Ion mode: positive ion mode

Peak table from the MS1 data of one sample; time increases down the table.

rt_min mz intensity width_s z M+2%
3.84 474.238 1.2e1 4 - -
3.85 141.961 3.1e1 3 - -
3.85 339.539 1.2e1 5 - -
3.86 635.014 6.2e1 2 - -
3.86 409.153 5.6e1 4 - -
3.86 1744.268 2.4e1 2 - -
3.86 629.075 1.6e1 6 - -
3.86 614.093 4.6e1 6 - -
3.86 1216.102 3.9e1 3 - -
3.86 1797.211 2.0e1 2 - -
3.87 600.060 5.4e1 3 - -
3.87 207.135 3.8e1 4 - -
3.87 302.194 3.1e1 4 - -
3.87 601.052 2.1e1 4 - -
3.87 1186.137 1.6e1 5 - -
3.88 1709.271 6.3e1 2 - -
3.88 130.973 2.6e1 5 - -
3.88 773.135 1.8e1 3 - -
3.88 1747.189 1.6e1 3 - -
3.89 592.070 5.2e1 2 1 -
3.89 549.109 2.0e1 3 - -
3.90 113.971 3.5e1 5 - -
3.91 1191.196 1.2e1 2 - -
3.92 1245.156 4.7e1 3 - -
3.92 617.069 1.9e1 4 - -
3.92 349.118 1.3e1 4 - -
3.93 627.104 6.1e1 4 - -
3.93 667.031 5.7e1 4 - -
3.93 1884.197 2.6e1 2 - -
3.93 663.015 2.0e1 3 - -
3.97 130.011 1.2e1 8 - -
3.97 727.147 6.8e1 3 - -
3.99 186.948 1.9e1 5 - -
4.00 582.111 6.8e1 7 - -
4.01 207.129 3.8e1 4 - -
4.02 371.190 3.1e1 2 - -
4.02 427.142 1.2e1 2 - -
4.03 209.149 7.6e1 3 - -
4.03 442.098 4.0e1 3 - -
4.03 401.127 3.1e1 2 - -
4.03 173.129 2.0e1 3 - -
4.03 660.758 3.8e1 3 - -
4.03 111.022 2.3e1 24 - -
4.06 619.019 4.9e1 2 - -
4.06 1151.176 3.0e1 3 - -
4.06 445.086 2.1e1 3 - -
4.07 1182.103 4.6e1 3 1 -
4.08 110.022 1.4e1 9 - -
4.08 102.015 1.4e1 6 - -
4.08 111.986 1.3e1 4 - -
4.10 431.228 2.2e1 5 - -
4.11 471.060 3.4e1 3 - -
4.11 579.107 1.5e1 3 - -
4.12 151.038 5.2e1 3 - -
4.12 465.074 2.2e1 3 - -
4.13 186.953 2.3e1 6 - -
4.14 589.564 1.9e1 3 - -
4.14 610.210 4.4e1 7 - -
4.14 603.064 3.8e1 6 - -
4.15 619.022 6.6e1 3 - -
4.15 566.471 6.3e1 3 - -
4.15 593.083 3.6e1 5 - -
4.15 141.056 2.1e1 4 - -
4.15 900.555 2.0e1 3 - -
4.16 1184.113 6.5e1 4 1 -
4.16 664.019 6.0e1 5 - -
4.16 1747.187 5.0e1 3 - -
4.16 1153.148 3.5e1 2 - -
4.17 1151.162 5.2e1 3 - -
4.17 591.562 3.5e1 3 - -
4.17 330.531 3.2e1 5 - -
4.17 707.997 1.4e1 3 - -
4.17 593.564 1.3e1 4 - -
4.18 636.053 1.9e1 4 - -
4.19 199.055 1.9e1 2 - -
4.19 159.100 6.3e1 2 - -
4.19 181.045 6.3e1 3 - -
4.19 581.098 2.2e1 8 - -
4.20 141.959 2.8e1 10 - -
4.21 597.128 6.7e1 4 - -
4.24 113.966 5.0e1 21 - -
4.24 128.953 3.9e1 23 - -
4.24 655.126 3.5e1 3 - -
4.24 129.129 2.4e1 5 - -
4.24 111.986 1.3e1 4 - -
4.25 158.001 3.1e1 14 - -
4.25 593.110 4.1e1 7 - -
4.25 362.079 3.4e1 2 - -
4.27 130.005 1.2e1 8 - -
4.28 633.061 4.8e1 4 - -
4.28 529.001 3.3e1 6 - -
4.28 601.122 1.5e1 5 - -
4.28 602.271 1.4e1 3 - -
4.29 1213.152 6.5e1 3 - -
4.29 1212.179 5.5e1 3 - -
4.30 636.195 5.7e1 2 - -
4.30 536.184 4.6e1 3 - -
4.31 110.018 1.4e1 4 - -
4.31 112.017 1.2e1 4 - -
4.32 577.113 6.3e1 2 - -
